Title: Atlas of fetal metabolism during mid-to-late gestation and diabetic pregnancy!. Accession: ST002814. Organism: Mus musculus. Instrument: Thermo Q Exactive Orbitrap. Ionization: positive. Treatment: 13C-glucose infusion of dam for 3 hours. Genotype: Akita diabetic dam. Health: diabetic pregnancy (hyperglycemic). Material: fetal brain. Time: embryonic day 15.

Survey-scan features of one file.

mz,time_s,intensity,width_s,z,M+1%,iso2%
282.9907,521,2.3e4,12,-,-,-
205.0217,521,2.2e4,19,-,-,-
329.2002,521,2.2e4,13,-,-,-
220.9989,521,1.8e4,16,-,-,-
706.1002,524,2.3e5,12,1,13,-
446.0449,524,1.3e5,19,-,-,-
315.1845,524,1.2e5,19,-,-,-
319.1599,524,9.3e4,16,-,-,-
847.1183,524,8.9e4,12,-,-,-
466.0189,524,8.5e4,19,-,-,-
143.0231,524,8.4e4,22,-,-,-
157.0735,524,7.8e4,47,-,-,-
587.0655,524,7.1e4,19,-,-,-
728.0815,524,5.8e4,12,-,-,-
250.0501,524,5.4e4,44,-,-,-
494.1313,524,5.3e4,19,-,-,-
146.1647,524,4.3e4,16,-,-,-
607.0381,524,4.0e4,16,-,-,-
179.9817,524,3.2e4,32,-,-,-
312.1744,524,3.1e4,19,-,-,-
246.0481,524,2.8e4,16,-,-,-
431.0896,524,2.6e4,19,-,-,-
312.1304,524,2.4e4,12,-,-,-
262.0255,524,2.2e4,16,-,-,-
217.0811,524,1.8e4,13,-,-,-
284.0411,524,1.5e4,16,-,-,-
256.2624,524,1.5e4,35,-,-,-
279.1003,524,1.3e4,28,-,-,-
141.9816,527,2.0e5,16,-,-,-
305.0261,527,1.9e5,25,-,-,-
142.0071,527,1.8e5,19,-,-,-
212.0590,527,1.7e5,35,-,-,-
349.0530,527,1.4e5,19,-,-,-
220.0029,527,1.4e5,25,-,-,-
142.0723,527,8.3e4,19,-,-,-
343.0109,527,8.0e4,19,-,-,-
221.0761,527,7.8e4,31,-,-,-
156.0240,527,7.5e4,19,-,-,-
205.0343,527,4.6e4,35,-,-,-
156.0694,527,4.6e4,38,-,-,-
232.1395,527,3.7e4,16,-,-,-
290.1448,527,3.6e4,13,-,-,-
304.1602,527,3.5e4,16,-,-,-
156.1296,527,3.4e4,35,-,-,-
142.0171,527,3.4e4,19,-,-,-
142.0377,527,3.3e4,19,-,-,-
490.0718,527,2.9e4,16,-,-,-
261.1197,527,2.5e4,53,-,-,-
449.1086,527,2.2e4,25,-,-,-
245.0889,527,1.8e4,19,-,-,-
559.1554,527,1.6e4,25,-,-,-
143.0392,527,1.3e4,29,-,-,-
223.0739,530,2.3e5,22,1,9,-
233.1489,530,3.0e4,13,-,-,-
409.1202,530,2.8e4,13,-,-,-
137.0453,530,2.7e4,16,-,-,-
262.1382,530,2.6e4,16,-,-,-
171.0870,530,2.6e4,38,-,-,-
305.1078,530,2.4e4,25,-,-,-
156.1017,530,2.2e4,50,-,-,-
247.1393,530,1.8e4,16,-,-,-
277.0952,530,1.8e4,19,-,-,-
209.0586,530,1.5e4,22,-,-,-
238.1792,530,1.3e4,35,-,-,-
422.9768,534,5.1e4,13,-,-,-
465.0765,534,4.8e4,16,-,-,-
136.0965,534,1.6e4,31,-,-,-
120.9659,534,1.4e4,28,-,-,-
335.0723,537,1.5e5,19,-,-,-
184.0813,537,8.0e4,22,-,-,-
248.0757,537,6.0e4,16,-,-,-
248.0866,537,5.6e4,25,-,-,-
639.1220,537,5.4e4,22,-,-,-
299.9687,537,5.0e4,25,-,-,-
160.0964,537,3.2e4,354,-,-,-
522.2011,537,3.2e4,25,-,-,-
403.0025,537,2.9e4,13,-,-,-
476.0911,537,2.8e4,13,-,-,-
380.1566,537,2.3e4,19,-,-,-
104.0825,537,1.8e4,41,-,-,-
213.1318,537,1.5e4,44,-,-,-
117.0657,537,1.1e4,28,-,-,-
389.1303,540,1.8e5,22,1,13,-
233.1123,540,8.6e4,19,-,-,-
304.0780,540,8.5e4,25,-,-,-
379.9347,540,5.0e4,19,-,-,-
543.0731,540,4.3e4,16,-,-,-
502.9421,540,4.1e4,12,-,-,-
618.0718,540,3.8e4,34,-,-,-
261.9842,540,3.8e4,19,-,-,-
617.9469,540,3.4e4,50,-,-,-
330.0732,540,3.0e4,35,-,-,-
196.0799,540,2.7e4,130,-,-,-
308.1492,540,2.6e4,38,-,-,-
146.0808,540,2.6e4,127,-,-,-
284.1329,540,2.5e4,25,-,-,-
270.0632,540,2.3e4,12,-,-,-
329.1553,540,2.1e4,19,-,-,-
150.0579,540,1.8e4,41,-,-,-
401.9167,540,1.7e4,25,-,-,-
